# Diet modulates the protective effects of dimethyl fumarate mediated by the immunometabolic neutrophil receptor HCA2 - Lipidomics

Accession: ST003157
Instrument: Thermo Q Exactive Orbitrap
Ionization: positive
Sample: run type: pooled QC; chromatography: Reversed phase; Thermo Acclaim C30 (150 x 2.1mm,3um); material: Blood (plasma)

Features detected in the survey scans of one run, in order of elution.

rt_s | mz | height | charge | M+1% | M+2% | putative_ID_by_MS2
208 | 914.5914 | 5.2e6 | 2 | 103 | - |
208 | 659.7648 | 5.1e6 | 3 | 115 | - |
211 | 870.5654 | 9.0e6 | 2 | 100 | - |
211 | 892.5784 | 7.7e6 | 2 | 100 | - |
211 | 615.7387 | 4.7e6 | 3 | 89 | - |
214 | 848.5523 | 8.0e6 | 2 | 90 | - |
216 | 826.5395 | 7.6e6 | 2 | 87 | - |
216 | 482.3576 | 6.2e6 | 1 | 29 | 4 |
218 | 510.3526 | 1.3e7 | 1 | 28 | 5 |
218 | 804.5267 | 5.8e6 | 2 | 83 | - |
239 | 524.3691 | 9.4e8 | 1 | 29 | 6 | C26H55NO7P+
239 | 1069.7127 | 1.1e8 | 1 | 59 | 18 | C52H108N2NaO14P2+
239 | 1047.7308 | 1.0e8 | 1 | 62 | 21 | C52H109N2O14P2+
239 | 546.3506 | 9.9e7 | 1 | 30 | 5 |
239 | 487.2775 | 2.3e7 | 1 | 26 | 5 |
239 | 506.3586 | 2.2e7 | 1 | 27 | 4 | C26H53NO6P+
239 | 1137.6992 | 1.2e7 | 1 | 55 | 20 |
239 | 1070.2144 | 9.2e6 | 1 | 26 | - |
239 | 1593.0739 | 8.8e6 | 1 | 87 | - |
245 | 550.3842 | 1.6e7 | 1 | 35 | 4 |
264 | 538.3876 | 6.6e6 | 1 | 31 | 6 | LPC 19:0, C27H56NO7P [M+H]+
351 | 338.3414 | 6.9e6 | 1 | 23 | 3 | FA 22:1 amide, C22H43NO [M+H]+
351 | 675.6765 | 6.6e6 | 1 | 49 | 12 |
417 | 675.5434 | 1.0e7 | 1 | 42 | 9 | C37H75N2O6P [M+H]+
419 | 778.5374 | 4.7e6 | 1 | 51 | - | C44H76NO8P [M+H]+
425 | 678.5057 | 1.6e7 | 1 | 40 | 10 | PC 28:0, C36H72NO8P [M+H]+
425 | 854.5679 | 1.1e7 | 1 | 52 | 17 | PC 42:10, C50H80NO8P [M+H]+
427 | 804.5522 | 1.1e7 | 1 | 53 | - | C46H78NO8P [M+H]+
429 | 701.5582 | 2.1e7 | 1 | 44 | 10 | C39H77N2O6P [M+H]+
429 | 723.5398 | 6.0e6 | 1 | 44 | 9 | C39H77N2NaO6P+
432 | 704.5215 | 9.6e6 | 1 | 42 | 9 | C38H74NO8P [M+H]+
437 | 754.5373 | 1.7e7 | 1 | 49 | 13 |
446 | 830.5683 | 4.6e7 | 1 | 54 | 16 |
446 | 852.5498 | 5.8e6 | 1 | 54 | - |
447 | 780.5526 | 3.7e7 | 1 | 49 | 14 | PC 36:5, C44H78NO8P [M+H]+
447 | 802.5344 | 4.9e6 | - | - | - |
452 | 730.5374 | 5.0e7 | 1 | 44 | 11 | C40H77NO8P+
452 | 752.5193 | 6.8e6 | 1 | 44 | - | C40H76NO8P [M+Na]+
457 | 804.5523 | 7.8e6 | 1 | 48 | - | PC 38:7, C46H78NO8P [M+H]+
460 | 689.5582 | 1.1e7 | 1 | 41 | 9 |
462 | 756.5527 | 9.0e7 | 1 | 47 | 12 |
462 | 778.5343 | 1.4e7 | 1 | 46 | - | C42H78NO8P [M+Na]+
466 | 806.5679 | 1.6e8 | 1 | 51 | 14 |
466 | 828.5490 | 2.5e7 | 1 | 50 | - |
466 | 896.5366 | 5.8e6 | 1 | 48 | 16 |
473 | 599.5021 | 1.4e7 | 1 | 41 | 10 |
473 | 876.5578 | 6.4e6 | 1 | 53 | - |
473 | 881.5133 | 5.0e6 | 1 | 47 | 14 |
480 | 782.5685 | 2.7e8 | 1 | 50 | 14 |
480 | 804.5494 | 4.4e7 | 1 | 49 | - |
480 | 872.5370 | 8.8e6 | 1 | 47 | 15 |
480 | 625.5179 | 6.7e6 | 1 | 45 | 11 | C41H70O5 [M+H-H2O]+
483 | 856.5836 | 1.1e7 | 1 | 54 | 16 | PC 42:9, C50H82NO8P [M+H]+
483 | 768.5536 | 7.6e6 | 1 | 48 | 12 |
485 | 575.5025 | 4.7e6 | 1 | 40 | 10 | C37H68O5 [M+H-H2O]+
499 | 756.5531 | 6.3e7 | 1 | 46 | 12 |
499 | 1194.8169 | 8.6e6 | 1 | 79 | 36 |
501 | 744.5532 | 2.0e7 | 1 | 46 | 13 | C41H78NO8P [M+H]+
501 | 778.5349 | 8.2e6 | 1 | 45 | - |
505 | 896.5363 | 1.4e7 | 1 | 56 | 19 |
505 | 770.5680 | 1.2e7 | 1 | 47 | 12 | C43H81NO8P+
508 | 806.5682 | 1.2e9 | 1 | 51 | 15 | C46H81NO8P+
508 | 703.5735 | 2.8e8 | 1 | 44 | 11 |
508 | 828.5488 | 1.1e8 | 1 | 51 | 16 |
508 | 725.5551 | 4.2e7 | 1 | 44 | 10 |
508 | 1612.1277 | 3.8e7 | 1 | 103 | 58 |
508 | 1634.1097 | 3.1e7 | 1 | 115 | 60 |
508 | 1531.1152 | 2.0e7 | 1 | 98 | 51 |
508 | 1509.1332 | 1.6e7 | 1 | 86 | 46 |
508 | 1179.8322 | 4.8e6 | 2 | 134 | - |
508 | 1231.3297 | 4.7e6 | 2 | 163 | - |
514 | 1660.1251 | 6.9e6 | 1 | 96 | 61 |
517 | 832.5828 | 2.0e8 | 1 | 52 | 16 | C48H82NO8P [M+H]+
517 | 706.5369 | 5.1e7 | 1 | 44 | 11 | C38H77NO8P+
517 | 854.5649 | 2.4e7 | 1 | 60 | 18 | C48H82NO8P [M+Na]+
517 | 728.5188 | 7.4e6 | 1 | 37 | - |
520 | 738.6455 | 6.3e7 | 1 | 46 | 11 |
520 | 760.6275 | 1.6e7 | 1 | 43 | 12 |
523 | 792.5879 | 7.2e6 | 1 | 49 | 11 | PC O-38:6, C46H82NO7P [M+H]+
526 | 754.5345 | 4.0e7 | 1 | 46 | - |
526 | 822.5215 | 6.0e6 | 1 | 51 | - |
528 | 732.5526 | 2.7e8 | 1 | 45 | 12 |
528 | 1536.0942 | 1.0e7 | 1 | 83 | - |
528 | 764.5206 | 8.9e6 | 1 | 50 | 14 |
528 | 729.5891 | 8.4e6 | 1 | 49 | - | SM 36:2;O2, C41H81N2O6P [M+H]+
531 | 804.5485 | 1.2e8 | 1 | 50 | - | C44H80NNaO8P+
531 | 1514.1120 | 2.1e7 | 1 | 84 | - |
531 | 872.5356 | 1.1e7 | 1 | 61 | 15 |
531 | 858.5973 | 5.9e6 | 1 | 47 | 17 | PC 42:8, C50H84NO8P [M+H]+
531 | 1546.0908 | 5.1e6 | 1 | 69 | 41 |
535 | 782.5680 | 2.7e9 | 1 | 48 | - |
535 | 1564.1278 | 1.8e8 | 1 | 100 | 52 |
535 | 1586.1088 | 5.0e7 | 1 | 115 | 68 |
535 | 1586.6114 | 1.6e7 | 1 | 83 | 38 |
535 | 1977.8912 | 1.4e7 | 1 | 65 | 29 |
535 | 1978.3939 | 1.3e7 | - | - | - |
535 | 570.5453 | 1.3e7 | 1 | 37 | 8 |
535 | 2368.6718 | 1.3e7 | 1 | 88 | 48 |
535 | 1195.3291 | 1.0e7 | 2 | 164 | - |
535 | 1976.8893 | 6.2e6 | - | - | - |
535 | 1654.0955 | 5.4e6 | 1 | 82 | - |
535 | 1966.3969 | 5.4e6 | - | - | - |
535 | 2367.6706 | 4.6e6 | - | - | - |
537 | 1590.1414 | 5.7e7 | 1 | 94 | 47 |
537 | 1612.1246 | 1.9e7 | 1 | 115 | 66 |
537 | 1208.3374 | 7.1e6 | - | - | - |
537 | 1991.4003 | 5.8e6 | - | - | - |
537 | 1599.1214 | 4.8e6 | 2 | 173 | - |
541 | 808.5822 | 8.1e8 | 1 | 51 | 15 |
541 | 830.5642 | 5.4e7 | 1 | 50 | - |
541 | 1616.1588 | 1.4e7 | 1 | 92 | - |
541 | 1209.8429 | 4.5e6 | - | - | - |
544 | 1562.1092 | 1.5e7 | 1 | 137 | - |
544 | 1941.8964 | 7.9e6 | 2 | 139 | - |
544 | 820.5799 | 6.2e6 | - | - | - |
544 | 2334.1739 | 5.6e6 | - | - | - |
548 | 758.5684 | 5.5e9 | 1 | 46 | 13 | C42H81NO8P+
548 | 1541.1290 | 8.3e7 | - | - | - |
548 | 1567.1457 | 7.1e7 | 1 | 45 | - |
548 | 2297.6756 | 3.8e7 | 1 | 46 | 14 |
548 | 1916.8883 | 1.8e7 | 2 | 246 | - |
548 | 2295.6686 | 1.7e7 | - | - | - |
548 | 1929.8931 | 1.3e7 | 2 | 180 | - |
548 | 2321.6815 | 1.3e7 | 1 | 94 | 55 |
548 | 1563.6201 | 1.3e7 | - | - | - |
548 | 2308.6749 | 1.1e7 | 1 | 164 | - |
548 | 1943.4027 | 1.1e7 | 1 | 66 | 27 |
548 | 2322.1804 | 9.3e6 | 1 | 57 | - |
548 | 1556.0940 | 9.2e6 | 1 | 68 | - |
548 | 1550.1103 | 8.4e6 | - | - | - |
548 | 1556.5956 | 7.7e6 | - | - | - |
548 | 1951.8836 | 7.6e6 | 1 | 58 | 47 |
548 | 1568.5922 | 7.3e6 | 1 | 81 | - |
548 | 1148.3362 | 7.1e6 | 2 | 125 | - |
548 | 705.5878 | 6.6e6 | 1 | 38 | - | SM 34:0;O2, C39H81N2O6P [M+H]+
550 | 1516.1285 | 7.4e8 | 1 | 92 | 47 |
550 | 780.5485 | 3.1e8 | 1 | 46 | - | C42H80NNaO8P+
550 | 1538.1091 | 1.0e8 | 1 | 127 | - |
550 | 1538.6110 | 7.1e7 | 2 | 177 | - |
550 | 1159.3299 | 4.3e7 | 2 | 128 | - |
550 | 758.6397 | 3.7e7 | 1 | 41 | 13 |
550 | 758.6256 | 3.0e7 | 1 | 41 | - |
550 | 2296.1703 | 2.2e7 | 2 | 207 | - |
550 | 1551.1147 | 1.9e7 | 2 | 127 | - |
550 | 2309.1767 | 1.4e7 | 1 | 132 | 44 |
550 | 758.4761 | 1.3e7 | 1 | 48 | - |
550 | 796.5214 | 9.4e6 | 1 | 42 | 14 |
550 | 1527.1153 | 8.6e6 | 2 | 169 | - |
550 | 1952.3876 | 6.6e6 | 1 | 39 | 100 |
554 | 1542.1414 | 1.5e8 | 1 | 90 | 46 |
554 | 1943.9071 | 1.0e7 | 1 | 47 | 26 |
554 | 790.5708 | 7.1e6 | 1 | 45 | - | PC O-38:7, C46H80NO7P [M+H]+
554 | 1964.3911 | 5.8e6 | 1 | 61 | - |
554 | 784.6595 | 5.7e6 | - | - | - |
554 | 1964.8948 | 5.5e6 | - | - | - |
554 | 1498.0819 | 5.4e6 | 1 | 116 | - |
554 | 1541.6322 | 5.2e6 | - | - | - |
558 | 784.5828 | 1.1e9 | 1 | 49 | 14 |
558 | 1569.1637 | 2.6e7 | 1 | 47 | - |
558 | 835.6020 | 1.5e7 | - | - | - |
558 | 740.5221 | 1.2e7 | - | - | - | C41H75NO8P+
558 | 1564.6256 | 1.2e7 | 1 | 69 | 24 |
558 | 1185.3432 | 6.2e6 | 2 | 129 | - |
558 | 1577.1315 | 4.8e6 | 2 | 120 | - |
561 | 806.5652 | 8.1e7 | 1 | 48 | - |
564 | 820.5832 | 1.0e7 | 1 | 53 | - | C47H83NO8P+
564 | 766.5372 | 8.3e6 | 1 | 51 | - | C43H77NO8P+
567 | 848.5372 | 1.0e7 | 1 | 47 | 16 |
567 | 874.5537 | 9.9e6 | 1 | 47 | 13 |
572 | 843.5819 | 6.6e6 | 1 | 49 | 15 |
575 | 775.5946 | 4.1e7 | 1 | 44 | 11 |
575 | 1583.1714 | 6.5e6 | 1 | 98 | 52 |
575 | 716.5218 | 5.6e6 | 1 | 45 | - | C39H75NO8P+
575 | 1511.1733 | 5.4e6 | 1 | 91 | 40 |
575 | 1559.1718 | 5.0e6 | 1 | 115 | - |
578 | 808.5837 | 6.2e8 | 1 | 52 | 24 |
578 | 753.6131 | 5.6e8 | 1 | 44 | 11 |
578 | 627.5338 | 1.3e8 | 1 | 45 | 10 |
578 | 904.5895 | 5.5e7 | 1 | 53 | 17 |
578 | 830.5652 | 4.1e7 | 1 | 49 | - |
578 | 752.6071 | 3.7e7 | - | - | - |
578 | 887.5627 | 2.1e7 | 1 | 47 | 14 |
578 | 792.5889 | 2.1e7 | 1 | 47 | 13 | C46H83NO7P+
578 | 1561.1871 | 1.8e7 | 1 | 82 | 50 |
578 | 1592.1588 | 1.7e7 | 1 | 96 | 54 |
578 | 1537.1887 | 1.4e7 | 1 | 95 | 51 |
578 | 1616.1566 | 1.1e7 | 1 | 97 | 64 |
578 | 1568.1582 | 1.0e7 | 1 | 80 | 42 |
578 | 1506.2165 | 7.7e6 | 1 | 80 | 45 |
578 | 1640.1630 | 7.4e6 | 1 | 85 | 57 |
578 | 1695.1363 | 7.1e6 | 1 | 98 | 52 |
578 | 1671.1391 | 6.0e6 | 1 | 104 | 60 |
578 | 1791.1464 | 5.2e6 | 1 | 101 | 50 |
578 | 1614.1423 | 4.8e6 | 1 | 96 | - |
578 | 1774.1173 | 4.8e6 | 1 | 93 | 52 |
582 | 746.5694 | 3.2e7 | 1 | 44 | 11 | C41H81NO8P+
582 | 909.5448 | 1.3e7 | 1 | 55 | 19 |
582 | 818.6032 | 1.3e7 | 1 | 47 | 12 | PC O-40:7, C48H84NO7P [M+H]+
582 | 748.5275 | 4.8e6 | 1 | 56 | - |
585 | 834.5989 | 9.8e7 | 1 | 54 | 16 | C48H84NO8P [M+H]+
585 | 766.5742 | 3.5e7 | 1 | 50 | - | C44H81NO7P+
588 | 832.5799 | 1.7e7 | 1 | 45 | - |
588 | 856.5816 | 1.1e7 | 1 | 52 | 16 |
593 | 796.5848 | 4.4e7 | 1 | 49 | - | C45H83NO8P+
593 | 807.6365 | 1.3e7 | 1 | 47 | - |
593 | 603.5347 | 1.2e7 | 1 | 43 | 10 |
593 | 818.5661 | 7.3e6 | 1 | 53 | - | C45H82NNaO8P+
601 | 663.4543 | 1.4e8 | 1 | 47 | 12 | Tris(2,4-di-tert-butylphenyl)phosphate, C42H63O4P [M+H]+
601 | 685.4356 | 4.6e7 | 1 | 48 | 11 |
601 | 607.3911 | 2.4e7 | 1 | 42 | 9 |
601 | 1347.8829 | 2.0e7 | 1 | 97 | 44 |
601 | 680.4805 | 2.0e7 | 1 | 47 | 11 |
601 | 1342.9281 | 1.8e7 | 1 | 90 | 45 |
601 | 708.5118 | 1.7e7 | 1 | 51 | 15 |
601 | 551.3285 | 7.7e6 | 1 | 34 | 7 |
601 | 1370.9586 | 4.7e6 | 1 | 92 | 47 |
609 | 742.5751 | 8.2e6 | 1 | 45 | - | PC O-34:3, C42H80NO7P [M+H]+
611 | 772.5859 | 7.5e7 | 1 | 49 | 13 | C43H82NO8P [M+H]+
611 | 768.5912 | 6.8e7 | 1 | 47 | - | C44H83NO7P+
611 | 794.5680 | 1.2e7 | 1 | 48 | - |
611 | 790.5720 | 1.2e7 | 1 | 48 | - |
611 | 724.5283 | 4.7e6 | 1 | 43 | 12 | C41H75NO7P+
614 | 794.6049 | 5.4e7 | 1 | 51 | 13 | C46H84NO7P [M+H]+
614 | 816.5871 | 1.0e7 | 1 | 52 | - |
614 | 798.5997 | 7.9e6 | 1 | 50 | 14 | C45H85NO8P+
617 | 806.5669 | 3.9e7 | 1 | 48 | - |
617 | 874.5540 | 7.7e6 | 1 | 51 | 16 |
620 | 784.5853 | 2.3e8 | 1 | 50 | - |
620 | 832.5828 | 1.4e7 | 1 | 49 | - | C46H84NO8P [M+Na]+
623 | 860.6156 | 7.0e6 | 1 | 59 | - |
626 | 834.6003 | 4.6e8 | 1 | 54 | 16 | PC 40:6, C48H84NO8P [M+H]+
626 | 856.5812 | 6.8e7 | 1 | 53 | 16 |
626 | 731.6064 | 2.5e7 | 1 | 49 | 11 | C41H84N2O6P+
626 | 924.5695 | 1.2e7 | 1 | 51 | 17 |
626 | 1690.1742 | 5.5e6 | 1 | 110 | - |
626 | 1668.1907 | 5.3e6 | 1 | 97 | 49 |
626 | 753.5875 | 4.9e6 | - | - | - | C41H83N2NaO6P+
630 | 734.5695 | 1.8e8 | 1 | 46 | 12 |
630 | 756.5515 | 2.4e7 | 1 | 44 | - |
630 | 744.5900 | 2.1e7 | 1 | 45 | 12 |
633 | 770.6030 | 8.9e6 | 1 | 48 | - |
633 | 1616.1587 | 8.1e6 | 1 | 113 | 57 |
633 | 1516.1256 | 6.4e6 | 1 | 102 | 67 |
636 | 1595.1780 | 1.0e7 | - | - | - |
636 | 1494.1457 | 9.0e6 | 1 | 112 | 50 |
639 | 760.5851 | 2.3e9 | 1 | 47 | 12 | C42H82NO8P [M+H]+
639 | 1520.1615 | 1.5e8 | 1 | 94 | 48 |
639 | 782.5653 | 1.4e8 | 1 | 47 | - | C42H82NNaO8P+
639 | 1542.1429 | 6.7e7 | 1 | 105 | 49 |
639 | 1542.6450 | 1.4e7 | 1 | 64 | - |
639 | 1162.3552 | 1.4e7 | 2 | 156 | - |
639 | 1922.9339 | 1.1e7 | 1 | 61 | - |
639 | 1922.4333 | 9.7e6 | 1 | 97 | - |
639 | 1610.1301 | 7.4e6 | 1 | 133 | 50 |
639 | 1531.1500 | 4.7e6 | 2 | 120 | - |
639 | 822.5985 | 4.6e6 | 1 | 60 | - | C47H85NO8P+
639 | 1956.9279 | 4.6e6 | - | - | - |
643 | 1546.1746 | 2.7e7 | 1 | 86 | 44 |
643 | 850.5528 | 1.6e7 | 1 | 50 | 15 |
643 | 1175.3621 | 5.1e6 | 2 | 145 | - |
645 | 1568.1571 | 1.8e7 | 1 | 101 | - |
649 | 1592.1584 | 2.5e7 | 1 | 102 | - |
649 | 684.2033 | 7.6e6 | 1 | 66 | 41 |
653 | 1570.1761 | 4.9e7 | 1 | 96 | 55 |
653 | 836.6143 | 3.6e7 | 1 | 50 | 19 |
653 | 1212.8726 | 7.7e6 | - | - | - |
653 | 1606.6747 | 5.3e6 | 1 | 44 | - |
656 | 810.6008 | 2.3e9 | 1 | 52 | 15 | PC 38:4, C46H84NO8P [M+H]+
656 | 1620.1926 | 1.3e8 | 1 | 100 | 51 |
656 | 1642.1745 | 5.2e7 | 1 | 114 | 60 |
656 | 1642.6764 | 1.4e7 | 1 | 73 | 22 |
656 | 1237.3789 | 1.2e7 | 2 | 147 | - |
656 | 2047.9722 | 1.1e7 | 1 | 62 | - |
656 | 2047.4713 | 9.7e6 | 1 | 102 | - |
656 | 1617.6698 | 6.6e6 | 2 | 287 | - |
656 | 2023.4690 | 6.2e6 | 1 | 66 | 40 |
656 | 2022.9652 | 5.9e6 | 1 | 110 | 56 |
659 | 832.5807 | 1.4e8 | 1 | 50 | - | C46H84NO8P [M+Na]+
659 | 1710.1616 | 5.5e6 | 1 | 153 | 74 |
659 | 820.6188 | 4.6e6 | 1 | 45 | - | PC O-40:6, C48H86NO7P [M+H]+
662 | 900.5691 | 2.0e7 | 1 | 52 | 14 |
665 | 629.5503 | 1.2e7 | 1 | 45 | - |
665 | 906.6076 | 4.6e6 | - | - | - |
668 | 1619.1776 | 2.0e7 | - | - | - |
668 | 1213.8811 | 8.5e6 | 2 | 105 | - |
668 | 809.6518 | 4.9e6 | - | - | - |
671 | 2393.2735 | 7.2e6 | 1 | 75 | - |
671 | 1606.6787 | 6.9e6 | 2 | 125 | - |
671 | 1546.1778 | 6.1e6 | 1 | 105 | 57 |
675 | 786.6013 | 3.6e9 | 1 | 49 | 13 | PC 36:2, C44H84NO8P [M+H]+
675 | 1572.1938 | 3.0e8 | 1 | 98 | 52 |
675 | 1594.1749 | 7.8e7 | 1 | 119 | 85 |
675 | 1594.6761 | 2.9e7 | 1 | 74 | 23 |
675 | 2380.2686 | 1.5e7 | 2 | 241 | - |
675 | 2379.7685 | 1.3e7 | - | - | - |
675 | 1986.9722 | 9.6e6 | 2 | 263 | - |
675 | 1583.1837 | 7.5e6 | 2 | 158 | - |
675 | 2392.7688 | 7.3e6 | 1 | 120 | 50 |
675 | 1190.3902 | 6.7e6 | 2 | 158 | - |
675 | 2358.7878 | 6.0e6 | 1 | 72 | - |
675 | 1966.4975 | 4.7e6 | - | - | - |
678 | 1201.3797 | 1.8e7 | 2 | 148 | - |
681 | 808.5813 | 1.5e8 | 1 | 51 | - |
681 | 1554.1452 | 9.6e6 | 1 | 83 | 41 |
681 | 1662.1611 | 8.4e6 | 1 | 112 | 50 |
681 | 627.5341 | 7.0e6 | 1 | 44 | - |
684 | 768.5555 | 1.8e7 | 1 | 53 | 12 |
687 | 876.5700 | 2.5e7 | 1 | 48 | 13 |
703 | 744.5555 | 1.0e7 | 1 | 49 | 12 |
703 | 796.6220 | 1.0e7 | 1 | 53 | 13 |
703 | 603.5354 | 5.1e6 | 1 | 38 | 9 |
705 | 822.6369 | 6.3e6 | 1 | 55 | 10 | PC O-40:5, C48H88NO7P [M+H]+
705 | 862.6321 | 4.8e6 | 1 | 57 | 17 | PC 42:6, C50H88NO8P [M+H]+
706 | 836.6165 | 2.3e8 | 1 | 55 | 17 |
706 | 858.5980 | 3.7e7 | 1 | 53 | 17 |
706 | 926.5865 | 7.6e6 | 1 | 57 | 17 |
710 | 812.6177 | 3.0e8 | 1 | 50 | 14 |
710 | 834.5988 | 4.7e7 | 1 | 52 | - | C46H86NNaO8P+
710 | 774.6021 | 2.5e7 | 1 | 47 | 12 |
710 | 902.5863 | 1.1e7 | 1 | 51 | 16 |
710 | 820.6216 | 5.9e6 | 1 | 52 | - |
713 | 776.5600 | 5.8e6 | 1 | 48 | 16 |
719 | 794.6075 | 4.9e6 | 1 | 53 | - |
723 | 720.5917 | 1.1e7 | 1 | 47 | 12 |
725 | 746.6078 | 2.8e7 | 1 | 46 | 11 |
727 | 824.6171 | 1.3e7 | 1 | 53 | 16 | C47H86NO8P [M+H]+
748 | 800.6178 | 3.9e7 | 1 | 52 | 14 |
748 | 796.6229 | 1.8e7 | 1 | 49 | 14 |
748 | 1482.9066 | 1.0e7 | 1 | 84 | 40 |
748 | 822.5989 | 6.7e6 | 1 | 48 | - | C45H86NNaO8P+
748 | 1504.8879 | 6.4e6 | 1 | 80 | 38 |
748 | 752.5602 | 6.3e6 | 1 | 49 | 13 |
748 | 1499.9332 | 5.3e6 | 1 | 84 | 36 |
750 | 838.6318 | 2.7e7 | 1 | 55 | 16 |
750 | 860.6142 | 4.9e6 | 1 | 51 | - |
753 | 812.6172 | 1.2e8 | 1 | 51 | - | C46H87NO8P+
753 | 834.5984 | 2.0e7 | 1 | 52 | - | C46H86NNaO8P+
753 | 902.5864 | 4.5e6 | 1 | 53 | - |
756 | 758.2227 | 1.9e7 | 1 | 73 | 56 |
756 | 605.4755 | 5.8e6 | 1 | 37 | 8 | C35H66O6 [M+Na]+
761 | 785.6543 | 9.6e6 | 1 | 50 | 13 | SM 40:2;O2, C45H89N2O6P [M+H]+
765 | 1456.8902 | 5.8e6 | 1 | 82 | 39 |
769 | 615.4960 | 6.7e6 | 1 | 39 | 8 |
770 | 762.6013 | 4.8e7 | 1 | 47 | 12 | C42H85NO8P+
770 | 784.5837 | 8.0e6 | 1 | 45 | - |
770 | 759.6381 | 6.3e6 | 1 | 47 | 13 | SM 38:1;O2, C43H87N2O6P [M+H]+
773 | 772.6220 | 9.2e6 | 1 | 44 | 14 | PC O-36:2, C44H86NO7P [M+H]+
773 | 641.5112 | 6.2e6 | 1 | 44 | 12 |
776 | 1429.1196 | 5.2e6 | 1 | 90 | 44 |
780 | 788.6168 | 8.2e8 | 1 | 50 | 13 | C44H86NO8P [M+H]+
780 | 810.5969 | 1.3e8 | 1 | 49 | - | C44H86NNaO8P+
780 | 878.5851 | 2.7e7 | 1 | 48 | 15 |
780 | 1598.2057 | 2.5e7 | 1 | 99 | 51 |
780 | 1576.2239 | 1.8e7 | 1 | 97 | 50 |
780 | 1204.4024 | 5.2e6 | 2 | 138 | - |
782 | 811.6659 | 5.5e7 | 1 | 55 | 14 | C47H92N2O6P+
782 | 833.6493 | 1.2e7 | 1 | 56 | 17 | C47H91N2O6P [M+Na]+
802 | 814.6328 | 3.1e7 | 1 | 51 | 14 | C46H88NO8P [M+H]+
802 | 610.5408 | 1.1e7 | 1 | 38 | 8 |
802 | 785.6559 | 8.4e6 | 1 | 48 | 12 |
802 | 838.6323 | 6.7e6 | 1 | 51 | 23 |
833 | 799.6715 | 6.3e6 | 1 | 52 | 13 | SM 41:2;O2, C46H91N2O6P [M+H]+
857 | 802.6335 | 5.1e6 | 1 | 49 | 13 | PC 37:1, C45H88NO8P [M+H]+
859 | 832.2419 | 6.4e6 | 1 | 82 | 69 |
868 | 553.4584 | 1.5e7 | 1 | 39 | 8 |
868 | 419.3515 | 5.7e6 | 1 | 30 | 4 |
870 | 548.5037 | 6.6e7 | 1 | 40 | 8 |
870 | 475.4143 | 1.3e7 | 1 | 33 | 6 |
875 | 799.6686 | 5.0e6 | 1 | 49 | 14 | SM 41:2;O2, C46H91N2O6P [M+H]+
877 | 617.5114 | 9.7e6 | 1 | 42 | 9 |
880 | 643.5266 | 8.7e6 | 1 | 43 | 9 |
884 | 633.5060 | 2.6e7 | 1 | 41 | 9 | C37H70NaO6+
884 | 628.5511 | 1.8e7 | 1 | 41 | 9 | TG 34:0, C37H70O6 [M+NH4]+
884 | 1244.0237 | 4.5e6 | 1 | 78 | 33 |
892 | 903.6525 | 8.6e6 | 1 | 57 | 15 |
892 | 824.6507 | 6.4e6 | 1 | 52 | 23 | PC O-40:4, C48H90NO7P [M+H]+
894 | 813.6840 | 2.3e8 | 1 | 52 | 15 |
894 | 835.6645 | 6.7e7 | 1 | 52 | 15 |
894 | 1484.9183 | 6.9e6 | 1 | 79 | 42 |
899 | 772.2733 | 4.6e6 | 1 | 73 | 55 |
905 | 816.6473 | 9.3e6 | 1 | 51 | 13 | PC 38:1, C46H90NO8P [M+H]+
905 | 790.6319 | 9.0e6 | 1 | 50 | 15 | C44H89NO8P+
909 | 787.6695 | 3.9e7 | 1 | 51 | 14 |
909 | 809.6511 | 9.5e6 | 1 | 51 | 14 |
916 | 832.6638 | 1.3e7 | 1 | 53 | 15 |
928 | 806.6497 | 7.1e6 | 1 | 51 | 14 |
964 | 801.6858 | 1.9e7 | 1 | 51 | 15 |
981 | 439.3767 | 1.9e7 | 1 | 29 | 5 | C27H51O4+
982 | 661.5357 | 1.0e8 | 1 | 43 | 10 | C39H74NaO6+
982 | 656.5812 | 9.5e7 | 1 | 44 | 10 | TG 36:0, C39H74O6 [M+NH4]+
982 | 1300.0839 | 4.3e7 | 1 | 89 | 38 |
982 | 677.5095 | 6.9e6 | 1 | 45 | 14 |
982 | 684.6114 | 5.0e6 | 1 | 42 | 9 |
993 | 670.6110 | 8.0e6 | 1 | 47 | 11 |
1010 | 815.7008 | 4.5e7 | 1 | 53 | 15 | C47H96N2O6P+
1010 | 837.6817 | 1.0e7 | 1 | 53 | 15 |
1016 | 834.6796 | 7.2e6 | 1 | 56 | 16 |
1058 | 684.6126 | 1.4e8 | 1 | 44 | 11 | TG 38:0, C41H78O6 [M+NH4]+
1058 | 689.5673 | 1.2e8 | 1 | 46 | 11 | C41H78NaO6+
1058 | 1356.1470 | 5.5e7 | 1 | 93 | 42 |
